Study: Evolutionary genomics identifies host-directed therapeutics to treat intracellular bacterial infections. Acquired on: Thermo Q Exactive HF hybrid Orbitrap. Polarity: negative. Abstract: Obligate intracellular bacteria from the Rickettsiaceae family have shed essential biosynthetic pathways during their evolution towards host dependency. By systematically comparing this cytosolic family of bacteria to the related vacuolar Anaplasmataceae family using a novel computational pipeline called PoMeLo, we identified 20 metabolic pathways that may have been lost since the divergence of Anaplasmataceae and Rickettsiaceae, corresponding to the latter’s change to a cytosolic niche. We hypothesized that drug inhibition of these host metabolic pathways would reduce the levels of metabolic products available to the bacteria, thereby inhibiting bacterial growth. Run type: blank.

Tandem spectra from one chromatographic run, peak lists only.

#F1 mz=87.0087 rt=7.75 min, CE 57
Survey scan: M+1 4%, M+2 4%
# Ion m/z	Rel. Int.
68.1738	49
87.0085	100

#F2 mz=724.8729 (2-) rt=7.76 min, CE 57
# Ion m/z	Rel. Int.
112.9856	100
180.9725	12
248.9607	35
316.9479	58
384.9348	27
452.9215	10

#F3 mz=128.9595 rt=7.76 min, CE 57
# Ion m/z	Rel. Int.
52.7581	100
64.1320	91
72.3116	84
75.7037	96
75.8505	100
121.6317	91

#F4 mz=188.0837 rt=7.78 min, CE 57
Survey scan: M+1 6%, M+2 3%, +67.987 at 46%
# Ion m/z	Rel. Int.
63.9624	70
80.9985	18
82.0048	100
188.0839	10

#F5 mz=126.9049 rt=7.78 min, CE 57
# Ion m/z	Rel. Int.
57.2680	2
60.7213	2
73.1526	2
87.7157	2
112.1776	2
120.3152	3
126.9050	100

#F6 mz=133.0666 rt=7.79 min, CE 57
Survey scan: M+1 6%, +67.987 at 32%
# Ion m/z	Rel. Int.
75.5191	8
115.9206	12
133.0667	100

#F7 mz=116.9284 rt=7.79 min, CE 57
# Ion m/z	Rel. Int.
73.0294	5
99.9258	71
100.9257	6
116.9284	100

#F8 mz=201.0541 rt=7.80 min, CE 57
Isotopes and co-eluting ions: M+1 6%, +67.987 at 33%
# Ion m/z	Rel. Int.
133.0667	100

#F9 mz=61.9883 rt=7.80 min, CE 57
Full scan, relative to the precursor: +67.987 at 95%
# Ion m/z	Rel. Int.
61.9882	100

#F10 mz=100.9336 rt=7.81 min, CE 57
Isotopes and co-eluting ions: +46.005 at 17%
# Ion m/z	Rel. Int.
60.1035	50
100.9337	100

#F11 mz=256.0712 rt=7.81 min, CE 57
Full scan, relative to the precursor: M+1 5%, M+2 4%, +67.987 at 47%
# Ion m/z	Rel. Int.
63.9624	64
80.9987	17
82.0048	84
188.0837	100
256.0706	7

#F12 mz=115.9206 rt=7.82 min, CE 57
# Ion m/z	Rel. Int.
83.7155	8
99.9258	100
100.6015	9
101.5249	9
115.9205	87

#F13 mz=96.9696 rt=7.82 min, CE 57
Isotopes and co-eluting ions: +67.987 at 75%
# Ion m/z	Rel. Int.
78.9590	100
96.9694	10

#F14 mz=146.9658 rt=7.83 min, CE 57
# Ion m/z	Rel. Int.
54.1469	8
61.9883	100
76.4335	8
102.9488	8

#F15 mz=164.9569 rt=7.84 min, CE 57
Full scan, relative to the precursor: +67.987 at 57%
# Ion m/z	Rel. Int.
78.9590	88
96.9697	100

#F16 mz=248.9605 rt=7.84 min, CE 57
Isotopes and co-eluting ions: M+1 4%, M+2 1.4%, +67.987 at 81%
# Ion m/z	Rel. Int.
112.9855	100
220.3450	4

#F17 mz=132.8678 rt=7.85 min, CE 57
# Ion m/z	Rel. Int.
55.4776	5
58.3539	4
83.4811	4
85.6698	4
90.6480	5
115.9208	9
132.8678	100

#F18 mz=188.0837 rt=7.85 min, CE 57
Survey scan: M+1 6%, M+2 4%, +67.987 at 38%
# Ion m/z	Rel. Int.
63.9624	73
80.9985	17
82.0048	100
99.9258	6
120.0128	6
184.0039	4
188.0842	15

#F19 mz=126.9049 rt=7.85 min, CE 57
# Ion m/z	Rel. Int.
63.4536	2
75.7979	2
79.4443	2
86.9843	2
126.9049	100

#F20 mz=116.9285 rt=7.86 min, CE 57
# Ion m/z	Rel. Int.
99.9258	70
116.9285	100

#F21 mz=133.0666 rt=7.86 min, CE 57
# Ion m/z	Rel. Int.
99.0301	19
115.9203	26
133.0669	100

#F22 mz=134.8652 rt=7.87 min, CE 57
# Ion m/z	Rel. Int.
54.7182	3
99.9254	5
101.1688	3
118.4417	4
128.5533	3
134.8653	100

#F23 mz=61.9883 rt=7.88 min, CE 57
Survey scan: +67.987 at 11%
# Ion m/z	Rel. Int.
61.9882	100

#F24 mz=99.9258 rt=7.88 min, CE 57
# Ion m/z	Rel. Int.
57.1936	3
68.9880	3
73.1882	3
99.9258	100

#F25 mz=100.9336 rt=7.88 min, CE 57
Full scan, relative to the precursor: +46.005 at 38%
# Ion m/z	Rel. Int.
54.3205	23
70.8446	24
100.9335	100

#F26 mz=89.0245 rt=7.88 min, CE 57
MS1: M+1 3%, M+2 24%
# Ion m/z	Rel. Int.
83.1127	7
89.0243	100

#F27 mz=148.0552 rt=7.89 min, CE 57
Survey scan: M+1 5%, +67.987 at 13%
# Ion m/z	Rel. Int.
85.0487	100
88.4768	27
95.0834	27
97.1977	27
123.5964	29
141.9871	29

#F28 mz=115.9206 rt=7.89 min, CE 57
# Ion m/z	Rel. Int.
99.9259	97
99.9325	13
110.0717	6
115.9207	100

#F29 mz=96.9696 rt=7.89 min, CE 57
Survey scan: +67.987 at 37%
# Ion m/z	Rel. Int.
78.9590	100
96.9696	12

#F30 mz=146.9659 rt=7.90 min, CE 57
# Ion m/z	Rel. Int.
61.9882	100
87.9251	17
102.9488	21
